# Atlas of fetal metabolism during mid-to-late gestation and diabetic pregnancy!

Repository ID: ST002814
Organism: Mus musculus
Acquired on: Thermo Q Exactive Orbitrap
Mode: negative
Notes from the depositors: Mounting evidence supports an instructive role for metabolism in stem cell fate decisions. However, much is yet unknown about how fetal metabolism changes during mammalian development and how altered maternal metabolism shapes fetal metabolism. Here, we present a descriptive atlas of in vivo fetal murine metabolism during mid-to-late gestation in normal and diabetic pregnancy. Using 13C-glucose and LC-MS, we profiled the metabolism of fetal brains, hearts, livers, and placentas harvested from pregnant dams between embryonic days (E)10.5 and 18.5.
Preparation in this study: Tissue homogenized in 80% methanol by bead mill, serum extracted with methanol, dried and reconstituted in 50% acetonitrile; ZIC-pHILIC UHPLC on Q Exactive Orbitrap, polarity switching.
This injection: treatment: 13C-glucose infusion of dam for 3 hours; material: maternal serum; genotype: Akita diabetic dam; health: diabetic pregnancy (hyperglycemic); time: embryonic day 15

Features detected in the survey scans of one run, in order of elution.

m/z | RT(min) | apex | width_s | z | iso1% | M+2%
182.9289 | 10.31 | 3.3e4 | 55 | - | - | -
179.0544 | 10.31 | 3.1e4 | 162 | - | - | -
182.9505 | 10.31 | 3.0e4 | 59 | - | - | -
198.9261 | 10.31 | 2.9e4 | 22 | - | - | -
368.0074 | 10.31 | 2.7e4 | 26 | - | - | -
236.8827 | 10.31 | 2.6e4 | 22 | - | - | -
623.8983 | 10.31 | 2.6e4 | 19 | - | - | -
352.8698 | 10.31 | 2.4e4 | 19 | - | - | -
216.9799 | 10.31 | 2.4e4 | 26 | - | - | -
554.1205 | 10.31 | 2.1e4 | 22 | - | - | -
441.9598 | 10.31 | 2.0e4 | 19 | - | - | -
250.1437 | 10.31 | 2.0e4 | 356 | - | - | -
94.9696 | 10.31 | 1.7e4 | 73 | - | - | -
196.9519 | 10.31 | 1.6e4 | 19 | - | - | -
272.9038 | 10.31 | 1.6e4 | 19 | - | - | -
197.9213 | 10.31 | 1.4e4 | 19 | - | - | -
307.0771 | 10.37 | 3.5e5 | 23 | 1 | 11 | -
369.0037 | 10.37 | 2.5e5 | 35 | 1 | 14 | 6
405.0438 | 10.37 | 1.8e5 | 19 | - | - | -
96.9485 | 10.37 | 1.3e5 | 29 | - | - | -
406.0133 | 10.37 | 1.2e5 | 29 | - | - | -
530.9786 | 10.37 | 5.1e4 | 23 | - | - | -
466.9702 | 10.37 | 4.6e4 | 22 | - | - | -
96.9710 | 10.37 | 4.1e4 | 22 | - | - | -
96.9458 | 10.37 | 3.7e4 | 32 | - | - | -
426.9937 | 10.37 | 3.5e4 | 22 | - | - | -
644.9204 | 10.37 | 1.8e4 | 19 | - | - | -
524.9924 | 10.37 | 1.6e4 | 13 | - | - | -
186.9639 | 10.37 | 1.6e4 | 16 | - | - | -
105.0177 | 10.37 | 1.4e4 | 19 | - | - | -
270.9242 | 10.42 | 6.9e4 | 23 | - | - | -
96.9341 | 10.42 | 6.3e4 | 22 | - | - | -
194.8564 | 10.42 | 5.6e4 | 22 | - | - | -
433.0120 | 10.42 | 4.6e4 | 23 | - | - | -
218.9429 | 10.42 | 4.6e4 | 22 | - | - | -
275.0162 | 10.42 | 4.5e4 | 29 | - | - | -
394.9653 | 10.42 | 4.1e4 | 32 | - | - | -
172.9833 | 10.42 | 4.0e4 | 19 | - | - | -
173.0675 | 10.42 | 3.1e4 | 29 | - | - | -
372.9831 | 10.42 | 3.0e4 | 16 | - | - | -
218.9119 | 10.42 | 2.8e4 | 22 | - | - | -
488.9517 | 10.42 | 2.4e4 | 22 | - | - | -
314.8945 | 10.42 | 2.2e4 | 23 | - | - | -
116.9268 | 10.42 | 1.9e4 | 26 | - | - | -
137.0259 | 10.42 | 1.7e4 | 349 | - | - | -
398.9672 | 10.42 | 1.6e4 | 26 | - | - | -
200.0016 | 10.42 | 1.4e4 | 26 | - | - | -
118.9404 | 10.47 | 4.1e5 | 26 | - | - | -
258.9907 | 10.47 | 3.2e5 | 29 | 1 | 10 | 4
194.9349 | 10.47 | 2.2e5 | 29 | - | - | -
85.0279 | 10.47 | 1.9e5 | 42 | 1 | 11 | -
216.9174 | 10.47 | 1.2e5 | 23 | - | - | -
238.8902 | 10.47 | 9.4e4 | 19 | - | - | -
158.9329 | 10.47 | 8.8e4 | 23 | - | - | -
176.0180 | 10.47 | 8.6e4 | 26 | - | - | -
184.9663 | 10.47 | 5.7e4 | 16 | - | - | -
336.8668 | 10.47 | 5.1e4 | 19 | - | - | -
296.9205 | 10.47 | 4.5e4 | 22 | - | - | -
374.8972 | 10.47 | 4.2e4 | 22 | - | - | -
161.0439 | 10.47 | 4.0e4 | 338 | - | - | -
272.9133 | 10.47 | 3.9e4 | 32 | - | - | -
442.0148 | 10.47 | 3.8e4 | 29 | - | - | -
427.9939 | 10.47 | 3.7e4 | 23 | - | - | -
238.8993 | 10.47 | 3.1e4 | 23 | - | - | -
136.9510 | 10.47 | 2.7e4 | 29 | - | - | -
174.9070 | 10.47 | 2.2e4 | 20 | - | - | -
228.2035 | 10.47 | 2.0e4 | 289 | - | - | -
260.8722 | 10.47 | 2.0e4 | 13 | - | - | -
356.8870 | 10.47 | 1.7e4 | 19 | - | - | -
474.9215 | 10.47 | 1.7e4 | 16 | - | - | -
112.0388 | 10.47 | 1.6e4 | 227 | - | - | -
152.0700 | 10.47 | 1.1e4 | 86 | - | - | -
314.8756 | 10.53 | 4.8e5 | 29 | - | - | -
336.8574 | 10.53 | 3.0e5 | 26 | - | - | -
232.8820 | 10.53 | 1.5e5 | 29 | - | - | -
218.9037 | 10.53 | 1.4e5 | 29 | - | - | -
96.9846 | 10.53 | 9.0e4 | 16 | - | - | -
195.0005 | 10.53 | 8.3e4 | 16 | - | - | -
434.8221 | 10.53 | 8.2e4 | 22 | - | - | -
456.8051 | 10.53 | 6.4e4 | 26 | - | - | -
316.8710 | 10.53 | 5.8e4 | 22 | - | - | -
352.8311 | 10.53 | 5.3e4 | 26 | - | - | -
330.8494 | 10.53 | 4.7e4 | 22 | - | - | -
134.9144 | 10.53 | 4.4e4 | 26 | - | - | -
412.8405 | 10.53 | 4.3e4 | 22 | - | - | -
503.9804 | 10.53 | 3.8e4 | 26 | - | - | -
338.8528 | 10.53 | 3.8e4 | 26 | - | - | -
294.8854 | 10.53 | 3.6e4 | 26 | - | - | -
184.8921 | 10.53 | 3.2e4 | 80 | - | - | -
358.8390 | 10.53 | 2.2e4 | 13 | - | - | -
412.8534 | 10.53 | 2.2e4 | 19 | - | - | -
120.9362 | 10.53 | 2.1e4 | 19 | - | - | -
525.9614 | 10.53 | 2.0e4 | 23 | - | - | -
180.9413 | 10.53 | 1.8e4 | 16 | - | - | -
472.7790 | 10.53 | 1.8e4 | 13 | - | - | -
163.0597 | 10.53 | 1.6e4 | 233 | - | - | -
358.8665 | 10.53 | 1.4e4 | 16 | - | - | -
314.8848 | 10.58 | 3.8e4 | 26 | - | - | -
217.9075 | 10.58 | 2.5e4 | 22 | - | - | -
157.0855 | 10.58 | 2.3e4 | 373 | - | - | -
